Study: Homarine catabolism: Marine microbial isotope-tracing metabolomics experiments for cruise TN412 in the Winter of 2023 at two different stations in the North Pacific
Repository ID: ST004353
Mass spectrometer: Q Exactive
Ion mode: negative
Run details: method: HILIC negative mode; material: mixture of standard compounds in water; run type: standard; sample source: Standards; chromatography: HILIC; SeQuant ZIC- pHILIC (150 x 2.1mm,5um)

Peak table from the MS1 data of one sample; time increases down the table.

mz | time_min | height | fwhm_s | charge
339.904 | 15.15 | 4.4e4 | 7 | -
61.027 | 15.17 | 9.3e4 | 15 | -
278.949 | 15.17 | 6.6e4 | 7 | -
87.008 | 15.17 | 5.0e4 | 21 | -
61.011 | 15.17 | 4.5e4 | 7 | -
211.278 | 15.17 | 3.9e4 | 10 | -
95.979 | 15.18 | 1.2e5 | 15 | -
81.952 | 15.18 | 6.6e4 | 10 | -
148.112 | 15.20 | 6.6e4 | 63 | -
337.002 | 15.20 | 5.0e4 | 9 | -
280.902 | 15.20 | 4.2e4 | 6 | -
139.937 | 15.20 | 3.2e4 | 7 | -
300.931 | 15.21 | 7.5e4 | 8 | -
98.963 | 15.23 | 1.1e5 | 15 | -
139.969 | 15.23 | 7.8e4 | 12 | -
93.972 | 15.23 | 4.4e4 | 6 | -
141.000 | 15.24 | 1.4e5 | 168 | -
146.024 | 15.24 | 6.9e4 | 35 | -
249.970 | 15.24 | 6.1e4 | 47 | -
198.949 | 15.24 | 5.7e4 | 7 | -
283.629 | 15.24 | 5.4e4 | 99 | -
358.864 | 15.24 | 4.3e4 | 9 | -
61.002 | 15.26 | 1.7e5 | 5 | -
97.958 | 15.26 | 8.7e4 | 12 | -
196.931 | 15.26 | 6.5e4 | 23 | -
330.842 | 15.26 | 5.0e4 | 12 | -
284.268 | 15.26 | 4.9e4 | 73 | -
196.923 | 15.27 | 1.2e5 | 14 | -
232.874 | 15.27 | 4.6e4 | 10 | -
412.841 | 15.29 | 6.9e4 | 10 | -
95.951 | 15.29 | 3.3e4 | 7 | -
218.885 | 15.34 | 9.3e4 | 17 | -
254.856 | 15.34 | 3.8e4 | 8 | -
456.807 | 15.34 | 3.4e4 | 8 | -
152.917 | 15.35 | 1.3e5 | 18 | -
238.891 | 15.35 | 1.2e5 | 11 | -
336.858 | 15.35 | 1.2e5 | 13 | -
109.039 | 15.35 | 7.5e4 | 5 | -
234.916 | 15.35 | 7.1e4 | 15 | -
218.905 | 15.35 | 6.4e4 | 9 | -
156.939 | 15.37 | 1.3e5 | 21 | -
312.894 | 15.37 | 9.9e4 | 19 | -
352.887 | 15.37 | 5.0e4 | 8 | -
80.011 | 15.37 | 3.1e4 | 7 | -
174.937 | 15.38 | 8.1e4 | 16 | -
149.008 | 15.38 | 5.4e4 | 16 | -
176.932 | 15.38 | 4.3e4 | 9 | -
192.910 | 15.40 | 8.2e4 | 14 | -
61.036 | 15.40 | 7.2e4 | 47 | -
224.906 | 15.40 | 6.5e4 | 14 | -
136.939 | 15.40 | 6.3e4 | 26 | -
260.873 | 15.40 | 4.2e4 | 10 | -
158.934 | 15.42 | 1.6e5 | 14 | -
212.131 | 15.42 | 7.2e4 | 44 | -
91.029 | 15.43 | 1.1e5 | 7 | -
249.970 | 15.43 | 6.5e4 | 30 | -
120.056 | 15.43 | 6.0e4 | 10 | -
95.024 | 15.43 | 5.1e4 | 9 | -
430.864 | 15.43 | 5.0e4 | 9 | -
109.040 | 15.45 | 1.6e5 | 7 | -
107.035 | 15.45 | 1.3e5 | 7 | -
118.008 | 15.45 | 1.2e5 | 17 | -
86.024 | 15.45 | 5.5e4 | 24 | -
362.051 | 15.45 | 4.1e4 | 30 | -
103.998 | 15.45 | 3.6e4 | 11 | -
136.941 | 15.45 | 3.4e4 | 22 | -
157.086 | 15.45 | 3.3e4 | 15 | -
211.278 | 15.48 | 6.2e4 | 17 | -
61.115 | 15.49 | 2.0e5 | 12 | -
110.939 | 15.49 | 5.8e4 | 51 | -
166.957 | 15.51 | 6.0e4 | 75 | -
122.967 | 15.53 | 1.2e5 | 50 | -
145.051 | 15.54 | 6.3e4 | 8 | -
110.035 | 15.54 | 3.9e4 | 10 | -
135.035 | 15.54 | 3.4e4 | 10 | -
131.035 | 15.54 | 3.0e4 | 8 | -
111.008 | 15.56 | 9.4e4 | 18 | -
192.023 | 15.56 | 7.7e4 | 16 | -
114.935 | 15.56 | 3.0e4 | 11 | -
80.916 | 15.58 | 5.3e4 | 7 | -
80.011 | 15.58 | 5.1e4 | 15 | -
143.070 | 15.58 | 3.1e4 | 18 | -
162.959 | 15.59 | 9.7e4 | 64 | -
132.056 | 15.59 | 9.4e4 | 21 | -
105.045 | 15.59 | 6.2e4 | 8 | -
195.050 | 15.59 | 3.6e4 | 14 | -
163.062 | 15.62 | 5.9e4 | 9 | -
232.988 | 15.62 | 5.7e4 | 16 | -
151.039 | 15.62 | 4.8e4 | 30 | -
123.055 | 15.62 | 3.7e4 | 4 | -
121.040 | 15.62 | 2.6e4 | 9 | -
129.018 | 15.64 | 2.8e4 | 7 | -
228.932 | 15.65 | 5.5e4 | 17 | -
78.958 | 15.65 | 4.1e4 | 26 | -
123.901 | 15.65 | 3.9e4 | 15 | -
252.944 | 15.65 | 2.8e4 | 9 | -
406.902 | 15.70 | 5.4e4 | 21 | -
71.013 | 15.70 | 4.3e4 | 30 | -
171.138 | 15.72 | 6.9e4 | 45 | -
156.942 | 15.75 | 1.7e5 | 66 | -
107.035 | 15.78 | 1.3e5 | 6 | -
114.935 | 15.78 | 3.0e4 | 9 | -
121.040 | 15.78 | 3.0e4 | 7 | -
180.958 | 15.80 | 5.1e4 | 70 | -
61.006 | 15.81 | 5.7e4 | 13 | -
136.942 | 15.84 | 3.5e4 | 17 | -
339.904 | 15.84 | 3.1e4 | 8 | -
61.036 | 15.86 | 7.6e4 | 35 | -
139.937 | 15.86 | 4.4e4 | 10 | -
235.121 | 15.86 | 4.0e4 | 22 | -
103.998 | 15.86 | 3.7e4 | 25 | -
212.133 | 15.88 | 5.5e4 | 25 | -
232.937 | 15.88 | 2.7e4 | 8 | -
194.906 | 15.88 | 2.5e4 | 22 | -
214.081 | 15.89 | 1.8e5 | 11 | -
406.902 | 15.89 | 7.3e4 | 10 | -
226.938 | 15.89 | 3.0e4 | 8 | -
223.998 | 15.91 | 6.3e4 | 11 | -
188.947 | 15.94 | 6.0e4 | 11 | -
61.004 | 15.94 | 5.8e4 | 4 | -
74.024 | 15.97 | 4.4e4 | 8 | -
145.123 | 15.97 | 3.0e4 | 7 | -
294.912 | 15.99 | 3.8e4 | 15 | -
114.935 | 15.99 | 3.1e4 | 8 | -
93.972 | 16.00 | 6.6e4 | 11 | -
293.176 | 16.00 | 3.0e4 | 11 | -
226.944 | 16.06 | 3.8e4 | 12 | -
259.023 | 16.06 | 3.7e4 | 17 | -
160.964 | 16.06 | 3.4e4 | 22 | -
61.027 | 16.10 | 9.0e4 | 37 | -
96.969 | 16.10 | 7.2e4 | 34 | -
354.878 | 16.11 | 5.8e4 | 26 | -
102.055 | 16.11 | 3.6e4 | 14 | -
328.925 | 16.13 | 1.5e5 | 79 | -
61.004 | 16.13 | 7.1e4 | 7 | -
148.051 | 16.14 | 1.9e5 | 6 | -
65.013 | 16.14 | 1.8e5 | 8 | -
163.062 | 16.14 | 1.4e5 | 8 | -
120.056 | 16.14 | 1.4e5 | 9 | -
107.024 | 16.14 | 1.2e5 | 6 | -
122.035 | 16.14 | 1.2e5 | 6 | -
175.062 | 16.14 | 9.8e4 | 8 | -
105.045 | 16.14 | 9.6e4 | 10 | -
638.031 | 16.14 | 8.7e4 | 11 | -
159.067 | 16.14 | 8.3e4 | 7 | -
86.024 | 16.14 | 7.1e4 | 20 | -
212.131 | 16.14 | 6.2e4 | 12 | -
121.040 | 16.14 | 6.0e4 | 10 | -
211.278 | 16.14 | 5.4e4 | 88 | -
136.948 | 16.14 | 3.8e4 | 9 | -
94.029 | 16.14 | 3.8e4 | 7 | -
96.976 | 16.14 | 3.0e4 | 9 | -
212.017 | 16.16 | 7.4e4 | 219 | -
147.067 | 16.16 | 5.5e4 | 7 | -
103.039 | 16.16 | 4.1e4 | 8 | -
376.861 | 16.16 | 3.8e4 | 17 | -
132.056 | 16.18 | 2.0e5 | 8 | -
98.024 | 16.18 | 9.4e4 | 22 | -
118.040 | 16.18 | 9.2e4 | 10 | -
133.051 | 16.18 | 7.4e4 | 7 | -
157.011 | 16.18 | 4.9e4 | 15 | -
141.000 | 16.19 | 1.4e5 | 21 | -
222.915 | 16.19 | 9.0e4 | 41 | -
130.040 | 16.19 | 8.4e4 | 7 | -
80.011 | 16.19 | 4.4e4 | 26 | -
157.051 | 16.22 | 7.8e4 | 9 | -
102.055 | 16.22 | 3.7e4 | 8 | -
96.008 | 16.22 | 2.9e4 | 7 | -
237.871 | 16.24 | 8.3e4 | 14 | -
188.939 | 16.24 | 6.5e4 | 56 | -
242.873 | 16.24 | 4.0e4 | 13 | -
236.870 | 16.25 | 4.7e4 | 16 | -
160.892 | 16.27 | 7.3e4 | 15 | -
158.892 | 16.27 | 6.0e4 | 9 | -
240.871 | 16.28 | 1.1e5 | 13 | -
238.870 | 16.28 | 8.3e4 | 18 | -
239.871 | 16.28 | 5.6e4 | 12 | -
161.893 | 16.28 | 4.5e4 | 9 | -
78.958 | 16.28 | 3.7e4 | 5 | -
160.964 | 16.30 | 5.0e4 | 14 | -
162.893 | 16.32 | 1.0e5 | 14 | -
159.893 | 16.32 | 7.1e4 | 12 | -
234.872 | 16.32 | 6.8e4 | 16 | -
156.894 | 16.32 | 6.5e4 | 12 | -
139.937 | 16.32 | 4.8e4 | 28 | -
96.976 | 16.33 | 4.0e4 | 7 | -
136.942 | 16.35 | 4.0e4 | 27 | -
74.024 | 16.35 | 3.7e4 | 6 | -
165.040 | 16.36 | 3.2e4 | 18 | -
82.960 | 16.38 | 4.7e4 | 9 | -
194.906 | 16.38 | 4.3e4 | 25 | -
61.027 | 16.39 | 8.1e4 | 10 | -
234.944 | 16.46 | 4.5e4 | 5 | -
232.937 | 16.49 | 4.2e4 | 7 | -
165.019 | 16.49 | 3.7e4 | 13 | -
114.935 | 16.52 | 3.4e4 | 8 | -
141.000 | 16.53 | 1.2e5 | 29 | -
135.035 | 16.53 | 2.8e4 | 6 | -
117.928 | 16.55 | 1.0e5 | 29 | -
144.975 | 16.55 | 3.3e4 | 21 | -
